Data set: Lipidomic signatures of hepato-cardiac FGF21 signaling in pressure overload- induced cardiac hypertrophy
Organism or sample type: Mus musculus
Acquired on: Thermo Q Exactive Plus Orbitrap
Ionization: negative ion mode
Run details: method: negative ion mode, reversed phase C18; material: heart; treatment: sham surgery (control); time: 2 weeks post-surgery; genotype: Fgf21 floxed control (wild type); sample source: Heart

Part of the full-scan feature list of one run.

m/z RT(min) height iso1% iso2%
919.501 13.14 9.9e4 - -
501.036 13.14 9.5e4 - -
223.019 13.14 8.3e4 - -
870.497 13.14 7.9e4 - -
335.014 13.14 7.6e4 - -
365.005 13.14 7.6e4 - -
331.003 13.14 7.4e4 - -
878.593 13.15 2.8e5 58 -
204.989 13.15 8.8e4 - -
230.988 13.15 8.2e4 - -
617.026 13.15 6.9e4 - -
255.026 13.15 6.8e4 - -
174.998 13.15 6.2e4 - -
612.558 13.17 1.8e5 - -
790.598 13.17 1.7e5 43 -
754.577 13.17 1.4e5 51 -
850.562 13.18 1.8e5 59 -
918.661 13.18 1.7e5 62 -
834.531 13.18 1.1e5 - -
854.593 13.18 1.0e5 - -
228.991 13.18 7.0e4 - -
766.541 13.19 8.2e4 - -
190.887 13.19 7.9e4 - -
746.515 13.19 6.3e4 - -
892.645 13.20 2.0e5 50 -
846.604 13.20 1.0e5 - -
495.029 13.20 6.9e4 - -
869.676 13.21 1.2e5 62 -
766.577 13.21 8.1e4 - -
626.549 13.22 1.7e5 38 -
681.526 13.22 1.5e5 - -
688.589 13.22 1.1e5 - -
212.997 13.22 9.0e4 - -
551.034 13.22 8.7e4 - -
413.026 13.22 8.6e4 - -
515.015 13.22 8.4e4 - -
349.014 13.22 7.7e4 - -
473.005 13.22 7.4e4 - -
363.010 13.22 6.9e4 - -
527.035 13.22 6.6e4 - -
587.035 13.22 6.5e4 - -
287.013 13.22 6.3e4 - -
878.502 13.23 2.0e5 53 -
481.333 13.23 1.8e5 38 -
774.545 13.23 1.7e5 - -
1263.832 13.23 1.6e5 - -
633.558 13.23 1.5e5 57 -
908.640 13.23 1.3e5 41 -
928.519 13.23 1.1e5 - -
609.039 13.23 8.9e4 - -
696.507 13.23 8.9e4 - -
941.477 13.23 8.2e4 - -
559.041 13.23 6.9e4 - -
481.013 13.23 6.9e4 - -
503.016 13.23 6.6e4 - -
629.062 13.23 6.2e4 - -
870.564 13.24 2.5e5 56 -
816.614 13.24 2.0e5 40 -
808.586 13.24 1.6e5 66 -
900.508 13.24 9.3e4 - -
927.506 13.24 8.3e4 - -
589.032 13.24 7.1e4 - -
627.029 13.24 7.0e4 - -
157.900 13.24 6.6e4 - -
977.521 13.24 6.2e4 - -
549.038 13.24 6.1e4 - -
885.644 13.26 1.4e5 - -
992.591 13.26 8.2e4 73 -
957.638 13.26 8.1e4 67 -
505.333 13.26 7.7e4 - -
483.046 13.26 7.5e4 - -
182.986 13.26 7.4e4 - -
597.019 13.26 7.0e4 - -
305.003 13.26 6.9e4 - -
649.033 13.26 6.5e4 - -
991.592 13.26 6.2e4 - -
692.546 13.27 1.3e5 - -
222.884 13.27 6.8e4 - -
860.650 13.28 6.7e4 - -
431.033 13.28 6.5e4 - -
612.558 13.29 1.4e5 - -
1211.753 13.29 1.2e5 74 -
1235.751 13.29 7.7e4 85 -
868.608 13.29 7.6e4 - -
274.996 13.29 6.3e4 - -
771.563 13.31 2.0e5 - -
215.845 13.31 1.4e5 - -
673.575 13.31 1.3e5 - -
732.556 13.32 2.2e5 44 -
803.629 13.32 1.3e5 - -
774.582 13.32 1.2e5 - -
243.899 13.32 1.1e5 - -
219.832 13.32 1.1e5 - -
910.656 13.32 9.2e4 - -
301.956 13.32 8.9e4 - -
277.875 13.32 7.9e4 - -
712.566 13.34 2.1e5 42 -
198.864 13.34 1.7e5 - -
243.953 13.34 1.2e5 - -
202.856 13.34 1.1e5 - -
851.475 13.34 9.7e4 - -
230.988 13.34 8.1e4 - -
802.472 13.34 7.1e4 - -
256.906 13.34 6.1e4 - -
203.940 13.35 1.2e5 - -
320.998 13.35 8.3e4 - -
401.881 13.35 8.2e4 - -
331.002 13.35 7.1e4 - -
259.901 13.36 1.4e5 - -
199.850 13.36 1.1e5 - -
161.912 13.36 8.0e4 - -
953.522 13.36 7.5e4 - -
835.534 13.36 6.1e4 - -
872.685 13.37 2.3e5 - -
291.008 13.37 1.6e5 - -
872.640 13.39 1.9e5 63 -
676.589 13.39 1.5e5 - -
828.487 13.39 1.4e5 44 -
640.545 13.39 1.3e5 - -
784.588 13.39 9.5e4 - -
868.645 13.39 9.5e4 67 -
289.012 13.39 8.2e4 - -
876.492 13.39 6.4e4 - -
819.662 13.41 2.0e5 - -
877.491 13.41 1.1e5 - -
894.661 13.41 1.1e5 - -
718.562 13.41 9.9e4 - -
762.603 13.41 9.8e4 - -
775.586 13.41 7.2e4 - -
960.671 13.42 2.1e5 69 -
557.026 13.42 6.6e4 - -
874.666 13.43 2.8e5 55 -
1005.607 13.43 2.3e5 - -
878.502 13.43 1.9e5 58 -
927.507 13.43 1.6e5 58 -
381.020 13.43 6.4e4 - -
499.021 13.43 6.3e4 - -
925.664 13.44 2.6e5 52 -
704.562 13.44 1.8e5 46 -
830.610 13.44 1.3e5 - -
677.546 13.44 8.7e4 - -
220.984 13.44 8.0e4 - -
634.562 13.44 7.5e4 - -
615.046 13.44 7.3e4 - -
164.894 13.44 7.1e4 - -
336.994 13.44 7.0e4 - -
180.991 13.44 6.7e4 - -
790.597 13.44 6.7e4 - -
598.517 13.44 6.2e4 - -
990.711 13.45 1.7e5 57 -
808.587 13.45 1.6e5 - -
822.604 13.45 1.3e5 - -
523.040 13.45 8.1e4 - -
631.543 13.45 6.8e4 - -
535.022 13.45 6.6e4 - -
563.034 13.45 6.4e4 - -
581.025 13.45 6.2e4 - -
565.012 13.45 6.2e4 - -
433.012 13.47 1.1e5 - -
623.054 13.47 6.1e4 - -
641.045 13.47 6.1e4 - -
459.327 13.48 1.1e5 - -
183.006 13.48 9.5e4 - -
521.044 13.48 8.7e4 - -
313.012 13.48 7.3e4 - -
319.039 13.48 7.1e4 - -
661.032 13.48 6.3e4 - -
863.687 13.50 2.3e5 63 -
351.009 13.50 1.5e5 - -
200.939 13.50 1.4e5 - -
397.031 13.50 1.0e5 - -
621.038 13.50 8.7e4 - -
597.056 13.50 7.8e4 - -
435.008 13.50 7.7e4 - -
611.565 13.50 7.5e4 - -
647.053 13.50 6.7e4 - -
217.009 13.50 6.6e4 - -
844.644 13.51 1.7e5 - -
675.047 13.51 8.1e4 - -
481.030 13.51 7.9e4 - -
185.002 13.51 7.5e4 - -
221.004 13.51 7.1e4 - -
269.002 13.51 7.0e4 - -
513.019 13.51 6.9e4 - -
415.002 13.51 6.4e4 - -
469.030 13.52 1.3e5 - -
152.996 13.52 1.2e5 - -
303.007 13.52 1.1e5 - -
365.025 13.52 9.9e4 - -
257.005 13.52 8.9e4 - -
296.997 13.52 8.8e4 - -
212.997 13.52 8.3e4 - -
245.004 13.52 8.0e4 - -
509.024 13.52 7.2e4 - -
255.026 13.52 6.8e4 - -
347.014 13.52 6.6e4 - -
236.995 13.52 6.6e4 - -
851.564 13.52 6.5e4 - -
1009.570 13.53 1.2e5 52 -
308.998 13.53 1.1e5 - -
686.577 13.53 9.4e4 - -
332.999 13.53 9.0e4 - -
417.017 13.53 7.8e4 - -
527.015 13.53 7.3e4 - -
575.053 13.53 7.3e4 - -
1008.571 13.53 6.6e4 - -
591.028 13.53 6.3e4 - -
423.008 13.54 9.3e4 - -
222.884 13.54 7.5e4 - -
850.610 13.54 7.0e4 - -
974.617 13.54 6.8e4 85 -
427.022 13.54 6.6e4 - -
1188.756 13.55 2.0e5 46 -
903.507 13.55 1.4e5 63 -
854.502 13.55 1.1e5 - -
531.027 13.55 8.2e4 - -
481.013 13.55 6.4e4 - -
872.618 13.56 1.9e5 73 -
769.624 13.56 1.2e5 - -
883.692 13.56 1.2e5 55 -
162.998 13.56 1.0e5 - -
870.625 13.56 8.9e4 74 -
816.593 13.57 1.9e5 53 -
822.604 13.57 7.2e4 - -
577.032 13.57 6.9e4 - -
341.004 13.58 1.5e5 - -
281.006 13.58 6.9e4 - -
248.999 13.58 6.7e4 - -
259.001 13.59 1.8e5 - -
832.610 13.59 1.7e5 44 -
743.609 13.59 1.7e5 - -
192.989 13.59 1.1e5 - -
276.992 13.59 9.0e4 - -
463.023 13.59 6.9e4 - -
625.050 13.61 6.8e4 - -
379.021 13.61 6.5e4 - -
348.994 13.61 6.3e4 - -
491.034 13.61 6.1e4 - -
692.494 13.63 2.4e5 - -
750.557 13.63 1.7e5 - -
226.995 13.63 1.4e5 - -
186.998 13.63 1.4e5 - -
180.988 13.63 1.3e5 - -
936.672 13.63 7.5e4 - -
910.655 13.64 9.7e4 - -
271.001 13.64 8.4e4 - -
559.041 13.64 7.7e4 - -
613.031 13.64 6.3e4 - -
435.028 13.64 6.2e4 - -
921.517 13.66 1.8e5 61 -
198.864 13.66 1.5e5 - -
670.600 13.66 1.4e5 - -
726.582 13.66 1.3e5 48 -
840.575 13.66 1.1e5 - -
243.953 13.66 1.0e5 - -
365.005 13.66 7.8e4 - -
245.004 13.66 7.2e4 - -
894.624 13.66 7.1e4 - -
541.051 13.66 6.8e4 - -
872.512 13.67 1.7e5 57 -
219.832 13.67 1.0e5 - -
371.015 13.67 8.4e4 - -
367.020 13.67 7.6e4 - -
716.561 13.67 7.0e4 - -
161.912 13.67 7.0e4 - -
657.040 13.67 6.3e4 - -
845.648 13.69 2.3e5 - -
682.600 13.69 1.0e5 - -
742.577 13.69 9.6e4 - -
301.012 13.69 6.9e4 - -
581.044 13.69 6.7e4 - -
465.055 13.69 6.1e4 - -
350.989 13.70 6.9e4 - -
284.997 13.70 6.9e4 - -
589.032 13.70 6.4e4 - -
156.980 13.72 2.8e5 - -
1383.874 13.72 2.6e5 94 -
912.672 13.72 2.1e5 56 -
245.004 13.72 7.1e4 - -
776.573 13.73 2.1e5 - -
686.578 13.73 1.8e5 - -
618.585 13.73 1.5e5 - -
373.011 13.73 1.5e5 - -
718.510 13.73 1.3e5 - -
391.002 13.73 8.9e4 - -
321.018 13.73 8.9e4 - -
707.054 13.73 6.4e4 - -
477.018 13.73 6.3e4 - -
268.986 13.74 7.6e4 - -
619.021 13.74 6.6e4 - -
190.993 13.74 6.5e4 - -
715.041 13.74 6.3e4 - -
243.899 13.75 1.8e5 - -
199.850 13.75 9.2e4 - -
202.856 13.75 7.7e4 - -
259.901 13.76 1.4e5 - -
245.895 13.76 8.4e4 - -
245.004 13.80 7.2e4 - -
785.645 13.81 1.9e5 68 -
785.657 13.81 1.7e5 54 -
824.620 13.81 1.6e5 60 -
724.539 13.81 1.2e5 - -
649.515 13.81 6.3e4 - -
993.608 13.83 2.4e5 - -
207.138 13.83 9.3e4 - -
340.860 13.83 9.0e4 - -
212.997 13.83 7.5e4 - -
547.058 13.83 7.0e4 - -
598.517 13.83 6.8e4 - -
599.035 13.83 6.4e4 - -
559.022 13.83 6.2e4 - -
874.656 13.84 2.2e5 50 -
695.505 13.84 2.0e5 - -
856.624 13.84 1.9e5 58 -
1024.739 13.84 1.1e5 54 -
751.567 13.85 2.4e5 57 19
799.607 13.85 1.9e5 - -
669.580 13.85 1.4e5 - -
848.639 13.85 1.1e5 - -
505.012 13.85 7.5e4 - -
449.024 13.85 6.3e4 - -
215.013 13.85 6.2e4 - -
754.566 13.86 1.3e5 - -
860.619 13.87 1.6e5 56 -
252.991 13.87 6.5e4 - -
220.887 13.88 1.9e5 - -
1180.796 13.89 1.2e5 65 -
824.609 13.90 2.8e5 57 -
757.624 13.90 6.7e4 - -
858.624 13.91 8.6e4 - -
159.893 13.91 8.1e4 - -
792.583 13.93 2.3e5 - -
786.603 13.95 2.1e5 52 -
642.561 13.95 1.9e5 55 -
720.577 13.95 1.4e5 - -
245.004 13.95 6.5e4 - -
244.897 13.96 2.5e5 - -
217.878 13.96 2.1e5 - -
820.646 13.96 1.6e5 50 -
808.625 13.96 1.2e5 47 -
1055.734 13.96 8.9e4 72 -
171.884 13.96 7.2e4 - -
221.829 13.96 6.2e4 - -
259.901 13.97 2.1e5 - -
192.855 13.97 1.1e5 - -
701.607 13.97 9.1e4 - -
640.590 13.99 2.8e5 38 -
220.887 13.99 2.1e5 - -
219.832 13.99 1.4e5 - -
206.972 13.99 1.3e5 - -
219.875 13.99 8.1e4 - -
340.941 13.99 7.2e4 - -
988.679 14.00 2.0e5 - -
190.858 14.00 1.7e5 - -
704.621 14.00 1.6e5 - -
256.907 14.00 9.2e4 - -
893.669 14.01 1.7e5 81 -
243.953 14.01 1.7e5 - -
401.881 14.01 1.7e5 37 -
161.912 14.01 1.0e5 - -
277.875 14.01 9.2e4 - -
846.661 14.01 9.2e4 - -
832.626 14.01 8.1e4 - -
216.880 14.01 6.9e4 - -
245.895 14.02 2.3e5 - -
202.856 14.02 1.8e5 - -
806.609 14.04 2.0e5 56 -
836.619 14.04 1.9e5 55 -
746.593 14.04 1.3e5 39 -
691.569 14.04 1.0e5 - -
847.692 14.05 2.6e5 53 16
962.688 14.05 1.6e5 60 -
900.672 14.05 1.2e5 60 -
1018.743 14.05 8.5e4 80 -
198.904 14.05 6.6e4 - -
187.106 14.05 6.3e4 - -
199.850 14.06 2.3e5 - -
732.593 14.06 7.4e4 - -
215.845 14.07 1.5e5 - -
226.909 14.07 7.5e4 - -
885.709 14.08 1.7e5 47 -
212.997 14.08 8.2e4 - -
301.956 14.08 7.2e4 - -
208.984 14.08 6.4e4 - -
204.940 14.09 2.8e5 - -
1100.770 14.09 2.2e5 70 32
218.988 14.09 1.4e5 - -
245.004 14.09 7.4e4 - -
799.662 14.11 2.1e5 46 -
862.655 14.13 2.3e5 56 16
1000.739 14.13 1.4e5 55 -
808.625 14.13 1.1e5 52 -
931.623 14.13 6.5e4 - -
598.517 14.13 6.3e4 - -
1007.623 14.14 2.4e5 - -
799.673 14.14 1.5e5 75 -
812.620 14.14 1.0e5 - -
782.607 14.15 1.4e5 54 -
1026.755 14.15 1.2e5 70 -
413.006 14.15 8.5e4 - -
